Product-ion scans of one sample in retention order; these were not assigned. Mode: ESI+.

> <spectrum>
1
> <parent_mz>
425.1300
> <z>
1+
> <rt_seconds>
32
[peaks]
65.923 = 49, 70.066 = 56, 78.096 = 49, 110.072 = 119, 110.948 = 53, 136.062 = 74,
215.973 = 52, 222.827 = 56, 322.062 = 480, 338.058 = 999, 425.125 = 90
//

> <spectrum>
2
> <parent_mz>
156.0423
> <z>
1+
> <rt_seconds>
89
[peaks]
72.937 = 652, 73.938 = 39, 74.097 = 78, 90.948 = 350, 108.958 = 91, 113.964 = 999,
114.965 = 39, 115.964 = 55, 130.063 = 58, 131.974 = 581, 132.959 = 49, 132.977 = 36,
133.974 = 34, 156.042 = 451
//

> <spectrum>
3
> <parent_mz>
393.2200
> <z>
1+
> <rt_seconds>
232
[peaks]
313.193 = 11, 375.215 = 304, 376.218 = 16, 393.225 = 999
//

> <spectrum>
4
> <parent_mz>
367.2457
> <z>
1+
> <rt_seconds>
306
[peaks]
81.959 = 6, 93.013 = 8, 122.847 = 7, 138.055 = 104, 168.065 = 16, 362.419 = 7,
367.246 = 999
//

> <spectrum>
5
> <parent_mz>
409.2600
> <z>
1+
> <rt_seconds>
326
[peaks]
71.085 = 18, 85.084 = 17, 391.370 = 19, 409.257 = 999
//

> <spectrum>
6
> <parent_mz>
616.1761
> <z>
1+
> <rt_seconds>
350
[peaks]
86.097 = 46, 95.929 = 31, 112.945 = 39, 155.911 = 31, 206.774 = 35, 239.945 = 31,
476.279 = 40, 495.257 = 40, 498.151 = 148, 557.165 = 464, 558.169 = 43, 616.178 = 999
//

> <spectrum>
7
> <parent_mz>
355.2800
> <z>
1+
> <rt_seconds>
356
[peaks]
55.055 = 271, 57.034 = 240, 67.055 = 520, 69.070 = 622, 79.054 = 96, 81.070 = 999,
83.086 = 439, 93.070 = 353, 95.086 = 803, 97.101 = 290, 107.086 = 250, 109.101 = 492,
111.117 = 108, 113.964 = 142, 119.086 = 138, 121.101 = 125, 123.117 = 255, 135.117 = 264,
147.117 = 146, 149.133 = 209, 150.137 = 98, 161.132 = 121, 163.148 = 120, 262.225 = 300,
263.235 = 133, 308.900 = 376, 309.903 = 96, 337.276 = 206
//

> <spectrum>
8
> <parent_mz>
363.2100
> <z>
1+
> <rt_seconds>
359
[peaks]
57.037 = 26, 70.912 = 23, 103.018 = 31, 175.850 = 31, 186.925 = 36, 235.131 = 289,
237.110 = 347, 363.214 = 999
//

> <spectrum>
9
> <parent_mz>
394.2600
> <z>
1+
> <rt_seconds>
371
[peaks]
57.070 = 22, 115.923 = 21, 123.044 = 43, 152.994 = 20, 155.010 = 45, 305.978 = 23,
375.288 = 29, 394.265 = 999
//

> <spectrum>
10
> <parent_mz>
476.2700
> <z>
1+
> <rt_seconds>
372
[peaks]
120.966 = 154, 145.998 = 51, 195.003 = 129, 214.056 = 44, 313.273 = 260, 415.221 = 169,
433.233 = 999, 434.238 = 116
//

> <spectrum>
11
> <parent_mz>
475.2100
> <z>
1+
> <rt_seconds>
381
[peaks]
109.089 = 37, 154.941 = 175, 170.881 = 39, 172.953 = 488, 190.963 = 219, 201.156 = 50,
210.968 = 255, 228.979 = 288, 297.718 = 40, 321.212 = 47, 330.148 = 42, 339.223 = 156,
457.204 = 92, 475.214 = 999
//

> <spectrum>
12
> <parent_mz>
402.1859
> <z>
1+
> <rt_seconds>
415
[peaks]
166.040 = 21, 239.074 = 83, 251.074 = 26, 252.082 = 39, 327.138 = 38, 328.148 = 160,
329.157 = 999, 330.159 = 150, 342.130 = 20, 361.148 = 33, 372.178 = 26
//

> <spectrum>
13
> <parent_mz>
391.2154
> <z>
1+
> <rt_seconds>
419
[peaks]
56.965 = 40, 69.070 = 47, 71.086 = 46, 106.989 = 37, 126.022 = 438, 149.023 = 207,
197.848 = 44, 317.179 = 999, 318.184 = 78, 328.035 = 49, 335.189 = 282
//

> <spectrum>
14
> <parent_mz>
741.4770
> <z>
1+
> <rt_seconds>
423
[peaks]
86.097 = 41, 293.179 = 264, 311.189 = 999, 312.191 = 65, 329.200 = 144, 367.216 = 262,
413.221 = 130
//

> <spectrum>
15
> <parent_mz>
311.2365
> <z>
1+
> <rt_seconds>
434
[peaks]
55.055 = 329, 57.034 = 281, 57.070 = 251, 67.055 = 416, 69.070 = 691, 81.070 = 616,
83.086 = 604, 93.070 = 297, 95.086 = 546, 97.101 = 376, 107.086 = 224, 109.101 = 250,
121.101 = 395, 123.117 = 169, 131.085 = 173, 135.117 = 347, 159.081 = 236, 169.101 = 167,
171.117 = 158, 185.133 = 154, 209.132 = 166, 211.148 = 166, 213.163 = 171, 223.149 = 190,
227.179 = 250, 237.164 = 203, 251.180 = 154, 293.226 = 999
//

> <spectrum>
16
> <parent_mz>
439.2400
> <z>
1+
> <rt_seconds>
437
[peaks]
56.965 = 27, 319.194 = 805, 320.198 = 97, 337.205 = 999, 338.208 = 92, 355.217 = 29,
360.220 = 80, 393.231 = 103
//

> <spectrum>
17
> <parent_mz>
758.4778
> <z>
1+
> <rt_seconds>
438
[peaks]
204.008 = 25, 216.008 = 25, 252.081 = 43, 328.147 = 38, 330.164 = 169, 331.172 = 999,
332.175 = 124, 344.144 = 38, 348.175 = 39, 363.162 = 30, 374.192 = 45, 404.202 = 288,
405.204 = 35, 496.251 = 23
//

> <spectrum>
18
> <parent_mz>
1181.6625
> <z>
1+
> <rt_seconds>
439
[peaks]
269.935 = 33, 313.363 = 31, 329.157 = 74, 331.172 = 999, 332.175 = 115, 335.168 = 346,
336.983 = 34, 337.274 = 113, 435.092 = 268, 436.096 = 44, 437.109 = 108, 535.145 = 72,
681.326 = 48, 709.356 = 45, 751.068 = 39, 774.430 = 38
//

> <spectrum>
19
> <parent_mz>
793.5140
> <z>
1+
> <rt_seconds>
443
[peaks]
86.097 = 21, 319.194 = 751, 320.197 = 54, 337.205 = 999, 338.209 = 73, 360.222 = 46,
393.231 = 366, 394.235 = 47, 439.237 = 61
//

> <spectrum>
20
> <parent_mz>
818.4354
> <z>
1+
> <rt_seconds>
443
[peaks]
62.982 = 152, 88.997 = 184, 162.907 = 52, 165.931 = 26, 323.197 = 44, 325.211 = 999,
326.216 = 96, 428.160 = 125, 818.441 = 181
//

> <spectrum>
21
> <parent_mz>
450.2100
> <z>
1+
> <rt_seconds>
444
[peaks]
60.048 = 29, 136.160 = 33, 155.011 = 44, 205.987 = 38, 324.821 = 43, 328.150 = 47,
330.164 = 56, 331.172 = 999, 332.175 = 142, 404.202 = 175
//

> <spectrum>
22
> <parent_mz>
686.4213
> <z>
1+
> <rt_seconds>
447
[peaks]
86.097 = 38, 147.049 = 29, 195.822 = 34, 267.068 = 35, 332.154 = 62, 333.152 = 131,
334.160 = 293, 335.167 = 999, 336.170 = 67, 483.823 = 32, 513.105 = 39, 623.058 = 41
//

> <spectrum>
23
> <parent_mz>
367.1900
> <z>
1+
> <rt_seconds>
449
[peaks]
116.972 = 565, 116.985 = 271, 131.000 = 238, 140.001 = 118, 143.000 = 139, 145.016 = 242,
155.037 = 79, 157.016 = 127, 158.995 = 328, 167.037 = 101, 170.995 = 156, 173.011 = 667,
174.990 = 884, 177.006 = 506, 181.052 = 216, 185.011 = 165, 187.026 = 176, 189.006 = 778,
191.021 = 223, 199.026 = 123, 203.021 = 241, 213.042 = 86, 285.136 = 149, 303.146 = 999,
321.157 = 778, 326.164 = 82, 339.168 = 249, 344.173 = 105
//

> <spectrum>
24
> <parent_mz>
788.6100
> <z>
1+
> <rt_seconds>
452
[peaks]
57.070 = 25, 64.082 = 23, 79.078 = 23, 81.070 = 38, 86.097 = 165, 153.141 = 23,
159.931 = 28, 184.073 = 999, 233.753 = 25, 334.159 = 32, 335.167 = 127, 361.183 = 219,
381.272 = 26, 515.019 = 29, 664.335 = 31
//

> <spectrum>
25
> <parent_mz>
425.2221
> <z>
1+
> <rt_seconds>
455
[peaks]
55.935 = 999, 71.930 = 275, 72.937 = 625, 90.948 = 955, 107.950 = 224, 108.959 = 308,
113.976 = 328, 123.946 = 206, 128.964 = 255, 129.971 = 462, 131.987 = 400, 133.966 = 276,
146.974 = 240, 147.982 = 282, 149.961 = 239, 151.977 = 826, 185.998 = 516, 186.947 = 205,
188.014 = 232, 200.013 = 145, 201.992 = 124, 242.061 = 224, 256.076 = 127, 308.143 = 323,
310.159 = 373, 329.178 = 992, 342.151 = 293, 347.188 = 517
//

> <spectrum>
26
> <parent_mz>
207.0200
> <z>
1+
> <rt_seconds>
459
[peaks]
115.964 = 999, 116.972 = 54, 133.975 = 418, 156.991 = 54, 165.991 = 57, 184.002 = 113
//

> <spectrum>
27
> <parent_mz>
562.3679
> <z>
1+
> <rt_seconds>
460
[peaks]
55.935 = 329, 71.930 = 125, 72.937 = 240, 90.948 = 311, 125.961 = 57, 128.963 = 122,
129.971 = 144, 131.987 = 149, 151.977 = 249, 155.987 = 107, 165.971 = 96, 170.003 = 123,
173.998 = 58, 187.977 = 90, 228.045 = 105, 238.065 = 173, 242.060 = 116, 251.073 = 246,
252.081 = 193, 255.068 = 186, 256.076 = 282, 269.083 = 205, 270.055 = 134, 270.092 = 213,
306.127 = 300, 308.143 = 999, 326.154 = 115, 340.135 = 104
//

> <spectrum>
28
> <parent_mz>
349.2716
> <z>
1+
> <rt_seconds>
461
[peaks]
55.935 = 439, 71.930 = 108, 72.937 = 249, 90.948 = 273, 108.958 = 80, 112.028 = 488,
113.976 = 87, 129.971 = 80, 133.966 = 96, 151.977 = 200, 165.127 = 294, 183.982 = 84,
228.046 = 85, 231.143 = 194, 251.073 = 304, 252.080 = 230, 255.068 = 209, 256.077 = 101,
265.089 = 94, 269.084 = 231, 270.088 = 102, 306.128 = 129, 307.135 = 338, 308.143 = 654,
309.151 = 466, 326.163 = 123, 327.162 = 744, 349.272 = 999
//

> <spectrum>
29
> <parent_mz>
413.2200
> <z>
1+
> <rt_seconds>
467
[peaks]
131.000 = 391, 143.000 = 208, 145.016 = 238, 153.021 = 183, 157.016 = 461, 166.985 = 330,
167.036 = 189, 169.016 = 205, 171.032 = 242, 174.990 = 228, 181.052 = 382, 185.011 = 225,
189.006 = 465, 195.068 = 294, 203.021 = 307, 205.000 = 296, 217.037 = 271, 223.100 = 189,
231.016 = 639, 241.037 = 188, 245.032 = 999, 259.047 = 887, 273.063 = 388, 287.078 = 156,
336.169 = 279, 338.185 = 346, 356.196 = 402, 413.223 = 808
//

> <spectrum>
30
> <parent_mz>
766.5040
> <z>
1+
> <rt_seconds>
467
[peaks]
55.935 = 80, 69.070 = 52, 72.937 = 59, 81.070 = 45, 83.085 = 48, 90.948 = 68,
95.086 = 49, 97.101 = 38, 129.971 = 45, 147.982 = 39, 151.977 = 70, 238.065 = 87,
251.073 = 36, 252.081 = 102, 256.075 = 133, 266.096 = 36, 270.056 = 36, 270.091 = 80,
307.135 = 40, 334.157 = 124, 335.165 = 121, 336.174 = 999, 337.181 = 358, 339.290 = 409,
354.186 = 102, 355.193 = 308, 410.212 = 236, 411.218 = 95
//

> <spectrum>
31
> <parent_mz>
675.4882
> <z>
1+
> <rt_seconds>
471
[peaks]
68.057 = 42, 95.972 = 47, 101.111 = 44, 145.022 = 49, 162.100 = 48, 184.074 = 220,
258.999 = 57, 319.194 = 938, 321.209 = 441, 328.934 = 56, 334.156 = 50, 337.204 = 999,
338.207 = 53, 339.221 = 714, 395.247 = 81, 658.744 = 63
//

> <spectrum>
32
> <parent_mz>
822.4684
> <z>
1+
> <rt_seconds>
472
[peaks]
62.982 = 96, 88.997 = 253, 162.907 = 22, 165.931 = 22, 325.213 = 38, 327.227 = 999,
328.230 = 88, 430.176 = 253, 431.174 = 35, 448.186 = 58, 822.465 = 160
//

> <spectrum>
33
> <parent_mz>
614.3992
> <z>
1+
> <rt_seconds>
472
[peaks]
55.935 = 106, 72.937 = 35, 90.948 = 43, 151.976 = 86, 165.971 = 88, 179.987 = 26,
183.982 = 40, 201.992 = 28, 215.037 = 29, 224.050 = 29, 229.069 = 28, 242.060 = 35,
255.069 = 45, 256.077 = 27, 264.081 = 32, 275.073 = 126, 277.088 = 189, 278.096 = 133,
289.089 = 28, 291.104 = 39, 295.100 = 105, 330.127 = 42, 332.144 = 128, 334.159 = 999,
335.163 = 174, 343.936 = 26, 352.167 = 29, 460.771 = 27
//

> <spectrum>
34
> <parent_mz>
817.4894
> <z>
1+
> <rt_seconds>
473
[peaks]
60.045 = 46, 86.096 = 48, 96.976 = 35, 184.074 = 334, 187.816 = 39, 379.282 = 999,
389.176 = 229, 429.743 = 41, 500.035 = 42, 717.365 = 47
//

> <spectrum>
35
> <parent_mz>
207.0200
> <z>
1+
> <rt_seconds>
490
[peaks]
115.964 = 999, 116.972 = 64, 133.975 = 403, 156.991 = 58, 165.991 = 58, 184.002 = 112
//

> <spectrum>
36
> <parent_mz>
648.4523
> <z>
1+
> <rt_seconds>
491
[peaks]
55.935 = 800, 71.930 = 383, 72.937 = 622, 73.945 = 117, 90.948 = 999, 105.935 = 206,
107.950 = 325, 108.958 = 334, 113.976 = 354, 125.961 = 286, 128.963 = 245, 129.971 = 445,
131.951 = 168, 131.987 = 627, 133.966 = 305, 142.008 = 124, 146.974 = 244, 147.982 = 221,
151.976 = 702, 185.998 = 284, 188.012 = 240, 201.992 = 280, 307.135 = 179, 308.143 = 277,
310.159 = 965, 329.177 = 503, 342.147 = 356, 347.188 = 268
//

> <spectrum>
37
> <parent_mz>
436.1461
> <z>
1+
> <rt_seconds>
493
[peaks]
116.972 = 217, 116.984 = 105, 131.000 = 122, 143.000 = 74, 145.016 = 149, 157.015 = 91,
158.995 = 199, 169.026 = 80, 170.995 = 74, 173.011 = 382, 174.990 = 394, 177.006 = 329,
181.052 = 145, 185.011 = 122, 187.026 = 148, 189.006 = 541, 191.022 = 153, 195.068 = 95,
199.027 = 99, 203.021 = 141, 209.084 = 153, 313.167 = 353, 331.178 = 999, 349.189 = 612,
354.195 = 155, 367.199 = 179, 372.203 = 114, 395.121 = 95
//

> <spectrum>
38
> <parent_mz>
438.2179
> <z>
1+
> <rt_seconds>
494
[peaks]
55.935 = 78, 113.964 = 296, 118.968 = 214, 141.959 = 368, 151.977 = 84, 159.012 = 79,
159.969 = 555, 160.991 = 223, 174.991 = 98, 175.007 = 297, 176.986 = 387, 179.001 = 263,
187.007 = 84, 189.006 = 134, 189.021 = 90, 191.001 = 600, 193.017 = 74, 197.063 = 83,
205.017 = 117, 310.159 = 93, 315.162 = 354, 331.176 = 84, 332.181 = 236, 333.174 = 999,
349.187 = 91, 350.194 = 235, 351.184 = 791, 369.193 = 78
//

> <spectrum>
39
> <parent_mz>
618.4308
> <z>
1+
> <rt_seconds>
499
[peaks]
55.935 = 293, 59.050 = 65, 72.937 = 179, 90.948 = 283, 107.951 = 67, 108.958 = 99,
113.977 = 75, 125.961 = 81, 128.963 = 60, 129.971 = 109, 133.966 = 62, 151.977 = 335,
155.987 = 98, 165.972 = 69, 182.003 = 56, 185.997 = 75, 237.057 = 66, 238.065 = 256,
251.073 = 112, 252.081 = 246, 255.069 = 89, 256.076 = 350, 269.084 = 255, 270.091 = 245,
334.159 = 265, 336.175 = 999, 337.178 = 56, 354.186 = 62
//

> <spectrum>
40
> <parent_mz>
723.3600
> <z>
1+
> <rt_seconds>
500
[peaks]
77.040 = 65, 86.096 = 97, 113.082 = 69, 141.997 = 57, 174.990 = 142, 184.074 = 999,
185.077 = 230, 189.006 = 369, 199.027 = 144, 203.021 = 135, 223.101 = 78, 237.115 = 78,
311.010 = 78, 339.184 = 148, 449.197 = 65, 630.113 = 75, 686.428 = 65, 713.633 = 63
//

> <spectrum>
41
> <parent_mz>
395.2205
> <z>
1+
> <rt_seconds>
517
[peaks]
69.906 = 54, 73.962 = 62, 115.964 = 87, 116.972 = 312, 131.000 = 285, 145.016 = 105,
155.037 = 75, 158.995 = 242, 167.037 = 78, 170.996 = 102, 173.011 = 427, 174.990 = 781,
177.006 = 385, 181.052 = 135, 185.011 = 266, 187.026 = 125, 189.006 = 897, 191.022 = 145,
195.068 = 69, 199.027 = 102, 203.022 = 145, 209.084 = 157, 313.168 = 111, 331.178 = 999,
349.190 = 436
//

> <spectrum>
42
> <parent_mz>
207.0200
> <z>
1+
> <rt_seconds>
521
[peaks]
115.964 = 999, 116.972 = 58, 133.975 = 415, 156.991 = 62, 165.991 = 67, 184.002 = 110
//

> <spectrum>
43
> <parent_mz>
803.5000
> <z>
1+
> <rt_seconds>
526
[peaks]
56.889 = 42, 86.096 = 196, 125.000 = 48, 146.981 = 50, 184.074 = 999, 185.078 = 69,
265.870 = 52, 283.998 = 215, 305.360 = 44
//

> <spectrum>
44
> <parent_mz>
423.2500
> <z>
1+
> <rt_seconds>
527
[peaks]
116.972 = 281, 116.985 = 215, 131.000 = 181, 143.000 = 67, 145.016 = 167, 153.021 = 55,
157.016 = 124, 158.995 = 299, 167.037 = 128, 169.052 = 121, 170.995 = 121, 173.011 = 515,
174.990 = 645, 177.006 = 446, 181.052 = 145, 184.073 = 248, 185.011 = 215, 187.027 = 227,
189.006 = 850, 191.021 = 141, 195.068 = 159, 199.027 = 213, 203.020 = 228, 223.100 = 117,
341.198 = 416, 359.210 = 999, 377.219 = 374, 395.229 = 125
//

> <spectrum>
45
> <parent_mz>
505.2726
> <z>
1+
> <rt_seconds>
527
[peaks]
77.969 = 55, 192.849 = 73, 262.207 = 71, 264.268 = 101, 265.272 = 355, 266.277 = 121,
359.368 = 76, 393.829 = 75, 420.661 = 77, 451.090 = 68, 489.658 = 79, 505.272 = 999
//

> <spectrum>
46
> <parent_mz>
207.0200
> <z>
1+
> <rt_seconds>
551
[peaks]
113.964 = 32, 115.964 = 999, 116.972 = 60, 133.975 = 407, 156.991 = 61, 165.114 = 26,
165.991 = 61, 184.002 = 116
//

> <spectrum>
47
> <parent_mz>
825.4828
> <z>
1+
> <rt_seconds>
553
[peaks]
63.901 = 53, 104.107 = 371, 166.862 = 67, 184.074 = 234, 190.097 = 62, 201.917 = 46,
207.856 = 52, 305.980 = 999, 407.351 = 51
//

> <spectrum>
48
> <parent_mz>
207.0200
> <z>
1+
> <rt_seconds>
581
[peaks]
115.964 = 999, 116.972 = 59, 133.975 = 416, 156.991 = 62, 165.114 = 24, 165.991 = 57,
184.002 = 114
//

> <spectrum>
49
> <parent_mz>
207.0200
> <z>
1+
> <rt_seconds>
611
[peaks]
115.964 = 999, 116.972 = 62, 133.975 = 396, 156.990 = 68, 165.114 = 35, 165.991 = 61,
184.002 = 111
//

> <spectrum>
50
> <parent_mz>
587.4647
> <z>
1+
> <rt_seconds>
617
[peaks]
60.090 = 40, 62.909 = 33, 78.022 = 39, 79.026 = 37, 114.037 = 42, 118.985 = 43,
313.701 = 39, 527.002 = 44, 587.464 = 999
//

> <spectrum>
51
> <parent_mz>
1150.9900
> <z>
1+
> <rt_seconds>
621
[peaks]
61.966 = 49, 85.923 = 58, 91.931 = 85, 395.089 = 66, 414.855 = 66, 560.503 = 999,
561.506 = 143, 606.569 = 75, 613.480 = 113, 627.566 = 92, 738.966 = 85, 820.133 = 72,
860.894 = 74
//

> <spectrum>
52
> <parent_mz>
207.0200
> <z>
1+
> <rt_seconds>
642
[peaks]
115.964 = 999, 116.972 = 54, 133.975 = 492, 156.991 = 60, 165.114 = 49, 165.991 = 70,
184.002 = 146
//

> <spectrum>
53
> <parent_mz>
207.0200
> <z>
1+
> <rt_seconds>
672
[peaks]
115.964 = 999, 116.972 = 30, 123.937 = 22, 133.975 = 447, 156.991 = 33, 165.991 = 48,
184.002 = 111
//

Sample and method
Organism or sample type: Mus musculus
Instrument: Q Exactive
Method: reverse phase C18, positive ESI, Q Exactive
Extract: methanol-water (1:1)
Title: ABX 3D Mouse Plates 1-16
Keywords: 3DMouse
MassIVE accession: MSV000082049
